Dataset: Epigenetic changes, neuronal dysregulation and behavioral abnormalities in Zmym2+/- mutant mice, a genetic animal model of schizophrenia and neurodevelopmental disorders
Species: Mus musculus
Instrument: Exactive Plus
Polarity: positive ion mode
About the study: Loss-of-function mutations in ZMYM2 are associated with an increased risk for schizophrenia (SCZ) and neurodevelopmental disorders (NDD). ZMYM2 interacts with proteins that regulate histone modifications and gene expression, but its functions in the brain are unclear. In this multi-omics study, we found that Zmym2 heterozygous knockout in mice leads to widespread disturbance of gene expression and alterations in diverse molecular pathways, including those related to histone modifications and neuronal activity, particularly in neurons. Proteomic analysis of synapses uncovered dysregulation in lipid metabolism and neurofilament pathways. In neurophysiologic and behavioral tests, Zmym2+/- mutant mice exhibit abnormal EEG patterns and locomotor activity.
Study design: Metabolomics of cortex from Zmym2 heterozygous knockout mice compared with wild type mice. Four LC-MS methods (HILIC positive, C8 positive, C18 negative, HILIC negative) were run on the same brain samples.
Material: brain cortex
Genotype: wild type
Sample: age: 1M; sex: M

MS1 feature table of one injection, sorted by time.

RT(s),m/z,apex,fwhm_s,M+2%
261,335.279,8.5e4,3,-
261,238.068,5.2e5,158,-
261,440.359,1.7e5,3,-
261,528.412,1.5e5,3,-
261,312.254,1.4e5,3,-
261,315.174,1.3e5,5,-
261,616.464,8.6e4,3,-
261,258.243,8.5e4,5,-
261,484.385,1.5e5,3,-
261,572.438,1.1e5,3,-
261,349.236,7.3e4,4,-
261,427.304,1.5e5,3,-
261,301.217,9.5e4,3,-
262,393.309,6.5e5,3,-
262,416.269,2.4e5,3,-
262,352.319,2.3e5,3,-
262,336.311,1.9e5,3,-
262,268.264,1.4e5,3,-
262,391.107,8.5e4,3,-
262,307.225,1.4e5,4,-
262,267.232,1.3e5,7,-
262,443.206,9.4e4,3,-
262,356.279,1.2e5,7,-
262,319.285,1.2e5,3,-
262,299.259,3.0e5,4,-
262,404.338,1.7e5,6,-
262,341.269,1.6e5,6,-
263,373.296,1.8e5,6,-
263,398.327,1.2e5,9,-
263,527.103,7.3e4,4,-
263,355.285,5.0e5,7,-
263,342.337,3.3e5,3,-
263,309.204,2.9e5,3,-
263,318.265,2.8e5,3,-
263,323.259,1.2e5,7,-
263,476.396,1.2e5,5,-
263,465.250,7.3e4,3,-
263,287.222,6.6e5,3,-
263,432.369,9.5e4,2,-
263,425.135,8.8e4,3,-
264,335.165,5.4e5,3,-
264,357.148,4.8e5,3,-
264,460.295,3.9e5,3,-
264,380.338,2.4e5,3,-
264,363.311,1.0e5,3,-
264,520.422,8.4e4,5,-
264,533.389,7.7e4,6,-
264,664.464,7.6e4,6,-
264,442.126,1.9e5,3,-
264,392.316,7.2e4,4,-
265,273.097,2.6e5,3,-
265,390.322,2.1e5,6,-
265,259.154,1.4e5,3,-
265,620.438,1.1e5,7,-
265,461.286,6.1e5,3,-
265,441.189,4.6e5,3,-
265,396.281,3.7e5,7,-
265,827.441,9.8e4,2,-
265,288.923,9.2e4,53,-
265,361.223,7.0e5,3,-
265,504.321,3.9e5,3,-
265,488.359,2.2e5,6,-
265,576.412,1.8e5,7,-
265,400.306,1.6e5,7,-
265,262.217,1.4e5,5,-
265,269.139,9.3e4,3,-
265,319.226,8.3e4,9,-
265,441.322,7.9e4,6,-
265,324.288,6.4e5,3,-
265,424.364,3.0e5,3,-
265,279.232,1.3e5,5,-
265,468.310,1.1e5,4,-
266,546.401,2.9e5,3,-
266,444.333,2.2e5,7,-
266,532.386,2.0e5,6,-
266,688.537,9.9e4,2,-
266,468.391,3.1e5,3,-
266,590.428,2.3e5,4,-
266,502.375,2.2e5,4,-
266,548.348,1.8e5,3,-
266,363.221,1.7e5,3,-
266,386.327,1.6e5,5,-
266,678.480,1.2e5,3,-
266,281.052,1.1e5,3,-
266,431.241,7.6e4,8,-
266,297.083,4.2e5,4,-
266,634.454,1.6e5,3,-
266,303.232,1.2e5,4,-
266,399.215,9.4e4,7,-
266,299.080,9.0e4,3,-
266,394.330,8.0e4,3,-
266,396.242,1.9e5,3,-
267,512.417,1.6e5,3,-
267,592.374,1.3e5,3,-
267,394.259,1.2e5,6,-
267,323.220,9.7e4,4,-
267,329.269,7.6e4,3,-
267,558.308,9.9e4,3,-
267,377.233,1.1e5,10,-
267,314.270,1.0e5,3,-
